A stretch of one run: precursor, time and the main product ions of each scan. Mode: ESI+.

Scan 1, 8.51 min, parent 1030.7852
282.2775 1
310.3062 1
341.3018 1
408.2846 1
575.4967 4
577.5193 1
579.5316 2
603.5309 1
623.4988 23
625.5155 4
627.5298 6
651.5331 12
1030.7770 100

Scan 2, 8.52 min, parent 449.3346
59.0639 51
162.9482 1
206.0470 2
266.1638 2
350.3523 1
366.2164 2
409.0269 2
410.3301 14
419.3420 17
419.3676 3
428.3327 7
428.8294 3
428.8460 1
449.3392 100

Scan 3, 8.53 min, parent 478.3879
88.1138 100
427.3255 2
427.8271 12
478.3882 90

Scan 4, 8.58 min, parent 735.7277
88.1137 41
184.0733 62
185.0761 10
262.2522 6
612.5980 2
618.6100 3
627.5242 2
630.6123 30
648.6252 11
733.2222 2
733.3748 2
735.7281 100

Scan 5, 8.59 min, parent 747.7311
184.0733 4
262.2523 22
280.2630 3
433.3518 2
612.6049 8
630.6143 100
648.6230 34
747.7245 25

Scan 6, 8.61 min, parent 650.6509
262.2527 13
263.2557 17
264.2604 8
281.2657 2
602.6158 2
614.6135 9
630.6136 2
632.6237 100

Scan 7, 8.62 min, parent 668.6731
264.2685 7
265.2530 3
282.2790 11
300.2889 10
318.2997 5
368.3872 5
632.6283 15
650.6409 100

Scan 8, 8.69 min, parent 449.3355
59.0635 64
366.2131 5
410.3308 3
410.3546 4
419.3303 3
428.3603 2
449.3368 100

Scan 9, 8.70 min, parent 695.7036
59.0635 8
395.3096 4
396.3197 7
397.3309 3
398.3419 4
421.3338 4
422.3192 3
576.4978 6
579.5269 3
580.5322 100
618.6113 5
632.6324 6
660.6014 4
677.6716 3

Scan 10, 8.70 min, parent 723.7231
88.1139 33
184.0722 14
618.6095 28
627.5270 13
628.5459 14
629.5354 15
632.6204 8
636.6331 12
659.4108 7
660.4086 9
663.4641 11
705.6049 13
706.4951 7
723.7261 100

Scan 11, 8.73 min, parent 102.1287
57.0738 1
58.0697 5
60.0480 40
60.0849 39
74.0994 2
74.1092 1
102.1301 100

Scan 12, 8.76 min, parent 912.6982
88.1139 64
184.0712 3
197.0828 6
467.3792 4
522.5950 100
575.5015 3
597.4692 4
795.6050 3
852.6760 3
854.6964 4
877.6888 8
877.7215 22
894.7432 4
895.6942 5

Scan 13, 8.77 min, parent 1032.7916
308.2935 1
310.3109 1
341.3052 2
408.2878 2
409.2868 1
577.5144 2
623.5043 1
624.4938 1
625.5110 22
627.5251 19
653.5454 1
1015.7700 1
1032.7871 100

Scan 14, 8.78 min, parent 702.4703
184.0732 71
341.3063 13
342.3013 4
478.3197 4
599.5068 6
599.5235 4
618.3715 100
619.3728 9
627.5261 89
628.5281 14
628.5550 6
685.6108 5
693.4736 3
702.4630 81

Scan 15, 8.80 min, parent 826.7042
83.0862 8
100.1136 100
184.0721 19
226.1055 7
227.1095 9
627.5237 10
663.6301 8
791.5806 17
791.6750 7
808.6183 8
809.6022 20
809.6515 9
815.6874 10
823.9942 9

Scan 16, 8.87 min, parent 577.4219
109.0973 2
197.0809 23
197.1018 2
211.0986 2
237.1132 6
413.2637 2
441.3014 2
525.8767 4
545.3893 4
545.4177 3
559.4078 4
559.4261 2
575.5916 2
577.4219 100

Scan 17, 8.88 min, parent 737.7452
88.1140 37
184.0744 1
264.2689 6
282.2776 1
614.6197 3
632.6312 29
650.6433 10
702.5914 1
737.7457 100

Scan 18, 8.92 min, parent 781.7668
132.1392 100
184.0721 38
185.0775 5
313.2730 5
598.4949 7
623.4949 5
627.5244 3
628.5407 3
699.5815 3
722.4957 7
746.6187 9
764.5973 3
764.6316 4
781.7736 71

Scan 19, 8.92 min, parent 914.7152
88.1142 4
184.0741 2
524.5748 44
537.4883 2
557.3588 1
577.5151 2
599.4957 1
632.4874 1
813.6880 1
836.6433 1
879.7380 11
897.5891 1
897.6981 4
914.7121 100

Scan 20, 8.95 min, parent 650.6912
252.2678 5
264.2681 47
282.2783 8
602.6193 3
614.6191 14
632.6296 100

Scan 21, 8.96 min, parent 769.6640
59.0638 2
184.0730 6
341.3041 5
342.3083 4
627.5336 6
628.5329 100

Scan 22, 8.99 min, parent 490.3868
55.0576 1
83.0894 5
100.1134 57
149.0246 3
391.2849 11
473.3328 2
490.3925 100

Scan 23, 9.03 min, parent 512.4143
89.0577 2
89.0660 1
133.0834 6
133.0944 3
177.1095 8
327.1883 12
327.2021 15
495.3823 13
512.4109 100

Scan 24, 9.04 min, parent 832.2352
184.0736 23
185.0761 2
186.0759 2
221.0845 3
281.0536 6
341.0240 3
355.0699 25
415.0321 3
429.0857 4
503.1050 2
577.1178 3
815.2328 2
823.5452 2
832.2312 100

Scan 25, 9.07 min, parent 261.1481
93.0731 10
98.9763 100
99.9798 36
140.0022 40
141.0071 23
141.0426 14
158.9993 23
159.0291 29
159.9984 10
160.0334 16
160.0431 16
161.1349 13
201.0645 31
220.0511 11

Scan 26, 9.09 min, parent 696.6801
264.2719 5
313.2741 11
395.3098 16
397.3277 13
423.3840 16
577.5134 8
579.5316 11
581.5373 52
605.5417 8
660.6680 7
661.6111 37
678.6733 38
679.5418 8
696.6766 100

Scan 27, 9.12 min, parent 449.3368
59.0637 55
102.1215 1
350.3415 3
350.3550 2
449.3366 100

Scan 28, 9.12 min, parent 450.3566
59.0638 100
60.0658 14
60.0828 15
60.0923 13
88.1181 7
149.0216 5
157.0858 5
391.2810 8
415.2280 3
433.1995 14

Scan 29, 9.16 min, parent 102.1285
53.0086 1
57.0739 1
58.0687 7
60.0484 45
60.0853 41
72.0823 1
74.0990 5
102.1300 100

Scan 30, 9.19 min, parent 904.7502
184.0696 41
551.5018 41
575.4810 11
577.5189 14
603.5348 11
605.4714 30
613.4781 20
613.5063 10
627.5220 15
631.4863 10
846.6437 11
846.6898 100
853.7310 12
886.7633 13

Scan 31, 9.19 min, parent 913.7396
551.4969 31
552.5060 41
601.5132 16
602.5130 26
613.4562 8
613.4875 6
614.4769 28
614.5102 6
615.4957 20
616.4976 28
795.6244 7
878.7293 60
895.7406 12
896.7363 100

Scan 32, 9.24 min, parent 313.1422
65.0408 3
91.0556 66
149.0225 100
149.0450 5
205.0852 21
205.1051 5
239.0815 6
296.1971 9
313.1461 41

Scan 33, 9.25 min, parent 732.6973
88.1131 13
184.0743 77
185.0757 2
369.3472 2
547.3182 7
547.3388 5
569.8672 2
591.5254 5
591.5833 2
627.5614 2
715.6392 4
723.9869 7
730.2427 3
732.6958 100

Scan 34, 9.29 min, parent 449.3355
59.0639 55
101.1090 1
350.3331 4
449.3343 100

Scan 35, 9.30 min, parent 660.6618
184.0679 1
197.0824 9
198.0832 3
252.2685 4
264.2693 31
282.2833 6
292.2922 3
396.4095 2
578.4370 2
642.4871 2
642.6580 10
643.4619 1
658.4359 1
660.6566 100

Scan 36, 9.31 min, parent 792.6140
184.0734 100
607.5515 4
651.5311 62
734.5621 39

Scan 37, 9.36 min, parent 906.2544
147.0654 1
207.0294 1
221.0836 4
266.9976 1
281.0495 4
295.1035 1
341.0161 6
355.0692 12
400.9820 1
429.0881 18
503.1039 2
847.6841 1
848.7043 2
906.2542 100

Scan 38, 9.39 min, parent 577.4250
149.1346 2
175.1499 2
197.0802 33
217.1895 2
221.0762 1
237.1114 2
495.3443 3
513.3585 2
527.3868 2
545.3945 3
545.4193 2
552.5924 1
559.4205 4
577.4217 100

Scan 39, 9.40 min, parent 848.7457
184.0734 50
185.0761 10
186.0784 3
221.0809 2
264.2690 23
282.2769 3
502.5045 9
520.5073 100
760.5534 2
760.5834 3
761.5843 25
790.6323 4
798.6268 5
845.9993 2

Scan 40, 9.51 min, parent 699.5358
197.0798 13
237.1124 1
313.2757 4
314.2758 2
425.3989 2
426.4008 4
503.4634 1
561.3927 1
579.5352 3
601.5207 5
664.6296 14
667.5076 2
681.5140 1
699.5303 100

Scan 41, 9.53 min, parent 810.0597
184.0730 100
185.0757 5
624.4932 4
625.5062 10
625.5323 9
626.5285 6
626.5854 19
627.5358 16
628.5394 4
750.5742 35
782.5671 6
792.5173 5
792.6167 5
801.0333 6

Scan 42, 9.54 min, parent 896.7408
100.1134 5
101.1142 2
102.1291 11
184.0727 1
627.5410 1
711.6239 1
795.6462 2
797.6417 1
809.5745 1
809.6049 1
838.6376 1
896.7333 100

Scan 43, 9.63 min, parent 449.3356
59.0644 51
350.3335 2
449.3376 100

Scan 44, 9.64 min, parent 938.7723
577.5183 9
579.5186 3
593.5148 3
601.5231 3
603.5341 4
623.4955 7
627.5315 5
637.4742 3
639.4897 3
651.5165 5
651.5461 5
807.5658 3
921.7532 12
938.7638 100

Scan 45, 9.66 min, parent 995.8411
184.0726 16
647.5012 1
648.4964 1
649.5073 1
650.5151 1
739.6048 2
739.6287 1
935.6487 1
960.8044 1
978.7454 1
995.8414 100

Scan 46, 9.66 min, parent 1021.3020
59.0644 4
184.0712 8
341.3061 1
627.5385 2
628.5469 3
630.6133 2
651.5164 2
693.4859 1
739.6016 1
767.6395 1
1012.1501 2
1012.6824 1
1018.0096 2
1021.2972 100

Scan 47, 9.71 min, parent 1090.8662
341.3027 2
366.3715 1
464.3481 10
627.5320 24
1090.8700 100

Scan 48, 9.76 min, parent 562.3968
88.1132 20
124.0729 7
324.2686 6
341.3004 10
395.3299 4
562.4025 100

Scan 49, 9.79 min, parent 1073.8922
184.0724 12
793.6516 2
1073.8890 100

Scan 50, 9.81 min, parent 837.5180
88.1130 1
184.0725 1
340.0128 1
445.4783 1
463.4801 3
652.5375 5
654.6126 15
654.6640 1
778.6080 32
834.8525 1
837.5168 100

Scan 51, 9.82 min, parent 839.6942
184.0753 17
449.3506 9
654.5588 9
656.5902 12
656.6318 22
752.5615 10
757.5518 9
762.5032 46
774.5369 37
777.5511 11
777.5835 12
779.6097 10
780.6033 100
792.5425 29

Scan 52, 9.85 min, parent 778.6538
184.0740 7
193.0146 7
221.0488 22
237.0411 7
461.2894 7
473.3270 29
522.5256 10
713.5667 5
725.6061 9
743.6166 100
760.7600 7
761.6180 7
761.6359 6
778.6547 87

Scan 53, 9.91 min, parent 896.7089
551.4925 5
575.4907 6
576.5106 7
577.5080 7
597.4727 6
597.4947 7
598.4819 9
599.4977 100
600.5037 6
601.5143 11
713.6310 7
809.5762 6
837.6219 6
879.7349 50

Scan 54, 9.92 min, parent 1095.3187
59.0635 3
184.0738 2
599.5060 3
627.5093 1
627.5392 6
885.6526 3
973.6841 4
973.6972 1
973.7288 14
973.7508 3
975.0466 3
1086.1851 6
1091.8209 1
1095.3094 100

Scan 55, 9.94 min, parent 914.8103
88.1140 8
355.0651 1
599.4747 2
601.4998 1
603.5386 1
673.4662 1
813.6730 3
832.5760 1
864.6953 9
864.7314 2
879.6761 1
880.7325 1
897.7500 3
914.8077 100

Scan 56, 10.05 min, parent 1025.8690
184.0730 11
185.0755 2
186.0787 1
768.6448 2
769.6441 2
1025.8806 100

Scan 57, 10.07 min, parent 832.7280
184.0718 8
533.4564 2
535.4697 8
537.4833 8
547.4623 2
559.4681 11
561.4820 6
573.4810 7
575.4996 18
587.4987 2
773.4970 2
814.8028 2
815.7134 3
832.7272 100

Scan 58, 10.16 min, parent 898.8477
552.5014 11
553.5070 9
575.4988 8
576.5025 19
577.5078 22
578.5159 7
579.5219 7
599.4988 63
600.5029 6
601.5138 100
603.5284 6
624.5027 11
625.5054 17
881.7480 50

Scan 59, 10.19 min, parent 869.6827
184.0716 5
627.5305 8
627.5548 4
768.5454 4
782.5355 5
782.5778 18
806.5171 1
810.6300 2
811.5614 1
811.6003 10
851.7004 5
851.7299 1
852.6425 2
869.6810 100

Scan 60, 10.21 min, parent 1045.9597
88.1136 5
262.2510 1
630.6151 14
730.5564 1
789.6254 1
862.7887 5
862.8276 1
958.8536 1
958.8710 1
986.7733 2
986.7916 1
986.8170 1
1037.8394 1
1045.9548 100

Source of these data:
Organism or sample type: Mus musculus
Study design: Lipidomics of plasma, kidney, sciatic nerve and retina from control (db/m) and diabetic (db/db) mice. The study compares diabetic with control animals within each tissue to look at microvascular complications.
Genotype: db/db
Material: kidney
Health: diabetic
Enos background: +/+
Project: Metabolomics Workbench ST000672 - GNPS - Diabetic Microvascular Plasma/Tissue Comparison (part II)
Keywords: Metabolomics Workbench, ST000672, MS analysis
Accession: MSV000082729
